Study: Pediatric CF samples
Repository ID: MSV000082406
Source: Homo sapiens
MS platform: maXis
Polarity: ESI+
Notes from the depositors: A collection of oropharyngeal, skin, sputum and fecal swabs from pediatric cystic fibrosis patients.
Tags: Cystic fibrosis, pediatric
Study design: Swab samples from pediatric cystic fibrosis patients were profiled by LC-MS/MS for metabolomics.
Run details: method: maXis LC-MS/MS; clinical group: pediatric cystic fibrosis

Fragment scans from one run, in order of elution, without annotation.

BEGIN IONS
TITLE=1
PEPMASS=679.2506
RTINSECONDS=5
367.1393 3
366.1388 20
365.1349 100
338.1033 6
337.1044 39
243.0980 3
END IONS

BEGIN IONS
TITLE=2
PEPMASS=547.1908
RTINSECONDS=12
339.1086 5
338.1053 21
337.1033 100
233.0772 11
END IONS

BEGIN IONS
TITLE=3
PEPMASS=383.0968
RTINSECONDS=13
355.1010 8
225.0585 9
201.0412 13
200.0453 15
199.0432 42
181.0345 10
163.0793 5
150.0660 12
149.0598 100
105.0336 84
END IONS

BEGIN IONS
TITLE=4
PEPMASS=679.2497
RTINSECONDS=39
367.1427 2
366.1361 17
365.1348 100
338.1096 9
337.1041 43
243.0938 2
END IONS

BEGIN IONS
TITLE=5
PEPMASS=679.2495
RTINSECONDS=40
367.1397 3
366.1380 23
365.1356 100
338.1071 8
337.1036 49
END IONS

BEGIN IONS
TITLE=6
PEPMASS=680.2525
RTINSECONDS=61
367.1298 2
366.1395 22
365.1335 100
338.1059 14
337.1023 54
275.1108 2
233.0874 3
164.0805 3
END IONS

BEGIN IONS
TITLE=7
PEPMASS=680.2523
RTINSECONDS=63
366.1380 21
365.1346 100
339.1112 4
338.1074 13
338.0717 2
337.1045 39
161.0066 2
END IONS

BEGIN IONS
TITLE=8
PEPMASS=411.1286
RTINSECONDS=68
411.1234 20
383.1337 28
331.2133 28
313.2006 22
307.1000 16
215.0276 36
163.0735 33
149.0605 30
106.0358 18
105.0339 100
END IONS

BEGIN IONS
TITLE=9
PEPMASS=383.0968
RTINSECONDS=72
353.0781 8
341.2578 18
235.9913 8
212.1178 11
200.0426 13
199.0424 40
195.0436 8
163.0268 10
149.0617 100
105.0375 11
END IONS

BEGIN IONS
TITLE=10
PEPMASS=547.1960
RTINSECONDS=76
518.9438 3
504.1804 3
463.0531 4
339.0950 4
338.1054 29
337.1667 7
337.1049 100
234.0846 6
233.0757 15
105.0363 4
END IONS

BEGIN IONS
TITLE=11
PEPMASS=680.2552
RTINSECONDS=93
366.1383 24
365.1332 100
338.1049 8
337.1063 37
233.0810 2
END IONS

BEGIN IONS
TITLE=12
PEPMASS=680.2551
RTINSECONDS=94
403.0602 2
367.1586 3
366.1398 28
365.1344 100
339.1117 3
338.1079 15
337.1041 64
END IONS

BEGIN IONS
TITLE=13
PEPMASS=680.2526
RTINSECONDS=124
496.9476 2
367.1408 2
366.1370 18
365.1330 100
338.1056 6
337.1047 48
232.8978 2
END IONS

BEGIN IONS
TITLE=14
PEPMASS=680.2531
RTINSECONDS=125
367.1416 2
366.1353 23
365.1347 100
338.1104 16
337.1018 53
END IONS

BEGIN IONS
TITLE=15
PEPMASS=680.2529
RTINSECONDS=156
367.1419 5
366.1349 21
365.1348 100
338.1038 7
337.1030 46
END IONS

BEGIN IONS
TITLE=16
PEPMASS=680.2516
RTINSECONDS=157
367.1421 5
366.1368 17
365.1345 100
338.1076 8
337.1022 33
END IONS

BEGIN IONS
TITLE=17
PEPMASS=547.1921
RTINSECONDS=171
504.0719 3
470.2420 3
364.8891 2
339.1082 4
338.1089 22
337.1023 100
321.0324 2
274.0932 2
233.0787 11
197.1114 3
END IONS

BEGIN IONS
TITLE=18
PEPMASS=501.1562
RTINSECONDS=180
501.1557 100
472.1111 6
402.9529 5
378.0139 7
328.2014 6
279.0784 6
271.0724 7
236.0927 5
197.1136 5
141.0743 5
END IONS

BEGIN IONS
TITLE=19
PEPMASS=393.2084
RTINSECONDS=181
393.2086 100
391.1946 11
237.0773 8
236.0620 9
215.0198 19
167.0700 18
163.0735 13
154.0621 9
146.0327 8
140.9566 8
END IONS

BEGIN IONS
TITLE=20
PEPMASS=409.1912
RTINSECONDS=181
392.1931 17
391.1922 100
360.0958 6
351.1644 6
259.0523 6
233.0780 6
225.0405 6
177.0507 7
152.0899 6
105.0296 11
END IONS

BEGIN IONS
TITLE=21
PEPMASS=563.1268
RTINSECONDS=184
517.1169 17
489.4986 8
403.0898 13
366.1351 10
365.1367 42
345.1089 8
337.1026 33
333.0413 8
251.1256 100
237.0313 8
END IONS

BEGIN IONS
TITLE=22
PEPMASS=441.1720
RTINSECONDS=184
441.1704 100
290.9662 11
259.0656 14
253.0493 11
233.0793 25
201.0362 20
151.0300 10
113.0320 12
105.0314 37
99.0787 10
END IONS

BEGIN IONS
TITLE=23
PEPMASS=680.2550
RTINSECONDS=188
367.1452 2
366.1387 24
365.1347 100
338.1082 10
337.1042 45
END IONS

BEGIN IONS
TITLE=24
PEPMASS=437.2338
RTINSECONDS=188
437.2323 100
435.2123 7
391.1810 11
316.0876 6
303.0894 6
216.1031 6
180.0566 7
165.0516 6
97.0607 6
85.0273 6
END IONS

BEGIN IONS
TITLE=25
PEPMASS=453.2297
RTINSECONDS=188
453.2292 100
451.2179 10
436.2196 27
435.2192 84
378.8520 9
357.9509 9
197.0532 9
149.0616 16
130.0461 10
125.0956 9
END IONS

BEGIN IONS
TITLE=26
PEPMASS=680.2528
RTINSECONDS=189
367.1431 3
366.1395 19
365.1349 100
338.1075 10
337.1034 49
END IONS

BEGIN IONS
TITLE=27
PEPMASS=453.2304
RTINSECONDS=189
453.2314 41
451.2093 21
437.2164 11
436.2225 21
435.5250 13
435.2190 100
339.1269 14
267.0610 10
255.0564 10
220.1223 9
END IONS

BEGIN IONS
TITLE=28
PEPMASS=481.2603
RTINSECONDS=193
481.2638 100
479.2508 5
405.0439 5
366.9914 4
358.2307 4
337.1026 21
255.0571 4
231.8952 4
226.9521 5
212.9365 5
END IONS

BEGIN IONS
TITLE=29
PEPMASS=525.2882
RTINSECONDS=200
525.2861 100
523.2668 8
364.1896 4
338.1074 11
337.0983 20
295.0852 4
213.0481 4
181.0498 4
107.0480 4
105.0352 7
END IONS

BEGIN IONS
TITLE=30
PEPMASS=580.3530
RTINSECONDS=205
338.1079 36
337.1051 100
337.0439 5
309.1350 9
269.1297 7
267.1546 32
267.1085 9
266.1454 8
266.1038 11
265.1407 20
END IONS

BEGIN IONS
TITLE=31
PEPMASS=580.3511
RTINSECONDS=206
505.0150 6
365.1364 13
340.1162 7
338.1060 30
337.1048 100
305.0424 6
267.1565 33
265.1401 14
207.0973 10
167.0709 15
END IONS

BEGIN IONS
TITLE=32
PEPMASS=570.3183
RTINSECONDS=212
570.3151 100
484.9951 16
352.1034 14
338.1060 29
337.1000 36
320.9917 19
249.1092 46
247.1051 14
241.0282 15
181.0549 22
END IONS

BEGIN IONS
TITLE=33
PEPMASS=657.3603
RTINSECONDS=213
657.3669 100
655.3557 16
483.2352 6
472.0269 7
429.0861 6
399.0368 7
393.0784 8
338.1031 6
337.1035 19
268.9683 7
END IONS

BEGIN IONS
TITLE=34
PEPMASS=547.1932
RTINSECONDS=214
447.1334 3
382.0591 3
365.1300 5
338.1079 33
337.1039 100
299.1051 3
291.0412 3
269.1367 3
233.0793 11
149.0531 3
END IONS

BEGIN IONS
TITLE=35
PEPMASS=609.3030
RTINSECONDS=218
607.2244 3
366.1438 5
365.1369 18
338.1040 4
337.0992 3
293.1387 4
268.1577 14
267.1552 100
END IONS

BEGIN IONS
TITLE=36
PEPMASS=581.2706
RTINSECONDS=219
338.1088 3
337.1027 14
268.1589 13
267.1555 100
END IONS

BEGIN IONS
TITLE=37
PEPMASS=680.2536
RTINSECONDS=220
367.1407 3
366.1385 24
365.1348 100
338.1045 7
337.1040 46
END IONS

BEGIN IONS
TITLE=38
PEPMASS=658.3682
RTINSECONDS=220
658.3682 100
641.1019 5
593.9800 5
538.6658 5
462.0122 5
337.1038 10
304.1080 7
183.0523 5
181.0480 9
106.0756 5
END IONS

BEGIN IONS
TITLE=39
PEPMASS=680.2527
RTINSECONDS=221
367.1368 2
366.1396 28
365.1348 100
339.1069 3
338.1067 8
337.1045 42
END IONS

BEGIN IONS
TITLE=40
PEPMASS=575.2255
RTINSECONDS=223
366.1367 39
365.1384 55
338.1121 36
337.1045 100
299.1530 8
263.1201 13
263.0858 9
261.1055 22
234.0810 11
149.0618 15
END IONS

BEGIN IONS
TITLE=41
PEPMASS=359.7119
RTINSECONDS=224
337.1787 4
284.1465 6
277.0966 5
227.0602 5
181.0490 11
179.0451 5
164.0786 15
163.0750 100
133.0878 5
105.0338 40
END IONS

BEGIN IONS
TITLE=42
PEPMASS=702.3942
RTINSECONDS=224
702.4016 100
543.2395 12
537.3567 13
533.1366 13
500.7323 15
497.1024 12
365.1387 43
337.1159 13
252.1301 13
163.0726 36
END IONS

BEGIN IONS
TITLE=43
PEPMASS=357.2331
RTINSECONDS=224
355.2799 17
355.1914 7
337.1652 11
334.2562 9
321.1252 10
267.1168 10
255.0550 7
235.1035 7
163.0757 100
105.0342 37
END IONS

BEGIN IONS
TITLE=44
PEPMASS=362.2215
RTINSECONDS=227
333.2469 5
263.0833 8
247.0936 3
243.0958 4
232.0690 4
181.0546 4
173.0458 4
164.0803 9
163.0764 100
105.0336 31
END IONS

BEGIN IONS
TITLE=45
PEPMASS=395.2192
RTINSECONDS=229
393.1884 100
380.6839 23
287.1378 32
233.1277 18
233.0736 18
199.0618 19
177.1113 26
166.0817 20
149.0330 26
133.0834 20
END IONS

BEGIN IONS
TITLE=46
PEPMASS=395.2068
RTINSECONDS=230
395.2014 100
393.1847 7
250.1765 6
232.0614 7
216.9070 6
213.0630 6
184.0752 8
177.0043 7
142.0355 6
129.0386 7
END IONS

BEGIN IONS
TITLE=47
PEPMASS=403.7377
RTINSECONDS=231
350.9734 10
330.1106 16
277.1054 10
274.1541 13
272.1510 100
251.0709 10
247.0767 12
213.0942 13
177.1090 16
133.0822 19
END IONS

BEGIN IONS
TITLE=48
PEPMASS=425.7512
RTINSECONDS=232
403.2046 29
283.1759 73
225.1508 23
221.1325 24
193.0858 24
180.9855 25
177.1096 62
133.0876 100
89.0588 67
87.0450 26
END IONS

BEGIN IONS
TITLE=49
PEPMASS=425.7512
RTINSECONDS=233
365.1458 22
293.0337 26
284.1401 23
259.0881 21
225.1493 23
210.1156 22
203.0550 21
177.1117 39
147.0771 21
133.0851 100
END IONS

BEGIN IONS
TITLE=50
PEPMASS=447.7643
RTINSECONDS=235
315.0898 27
265.1722 21
263.1280 19
263.0795 17
261.1017 17
239.1492 20
234.0798 16
177.1126 40
133.0878 100
89.0593 18
END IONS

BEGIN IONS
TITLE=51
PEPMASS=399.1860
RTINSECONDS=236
399.1865 22
381.1752 12
249.0987 13
248.1052 21
247.1009 73
231.0892 9
230.0942 23
229.0900 100
211.0850 45
193.0690 12
END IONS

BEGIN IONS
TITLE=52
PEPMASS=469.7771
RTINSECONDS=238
467.2495 13
373.1224 14
327.1979 14
291.0645 14
283.1651 13
261.1073 46
210.1173 22
185.0455 15
177.1110 70
133.0863 100
END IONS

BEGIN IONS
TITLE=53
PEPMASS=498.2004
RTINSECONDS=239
495.2755 20
299.1541 13
282.1557 14
281.1522 68
268.0925 25
188.1154 16
187.1123 33
147.0811 13
133.0651 24
107.0494 100
END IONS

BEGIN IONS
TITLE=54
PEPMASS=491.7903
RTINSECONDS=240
337.1004 19
283.1731 28
281.1362 21
268.0934 16
221.1375 21
178.1160 13
177.1115 55
144.0775 18
133.0855 100
89.0605 46
END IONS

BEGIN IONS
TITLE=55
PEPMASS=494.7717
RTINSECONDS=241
494.7731 100
492.2619 18
491.7627 31
297.1510 14
285.0647 18
267.0542 14
187.1121 16
177.1109 25
133.0846 14
107.0486 19
END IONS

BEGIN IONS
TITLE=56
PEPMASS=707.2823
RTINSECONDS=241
501.2038 11
367.1424 5
366.1374 24
365.1353 100
353.0105 5
337.0988 5
279.1687 4
166.0580 4
165.1041 4
163.0821 4
END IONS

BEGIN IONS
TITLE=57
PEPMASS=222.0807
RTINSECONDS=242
207.0506 7
201.0458 19
200.0466 26
199.0446 100
182.0365 5
181.0341 20
163.0235 13
149.0607 11
145.0119 5
105.0340 58
END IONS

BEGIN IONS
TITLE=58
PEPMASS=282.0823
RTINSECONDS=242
215.0231 100
201.0468 38
200.0484 55
199.0469 28
197.0094 48
182.0384 17
178.9997 57
160.9898 25
149.0591 51
105.0337 87
END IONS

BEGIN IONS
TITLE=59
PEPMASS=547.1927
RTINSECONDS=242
339.1088 3
338.1076 18
337.1036 100
233.0777 17
181.0503 4
END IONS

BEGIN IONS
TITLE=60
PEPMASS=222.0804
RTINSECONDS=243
201.0428 13
200.0468 18
199.0444 100
181.0337 19
165.0611 5
163.0239 13
149.0594 19
147.0484 7
106.0367 7
105.0334 46
END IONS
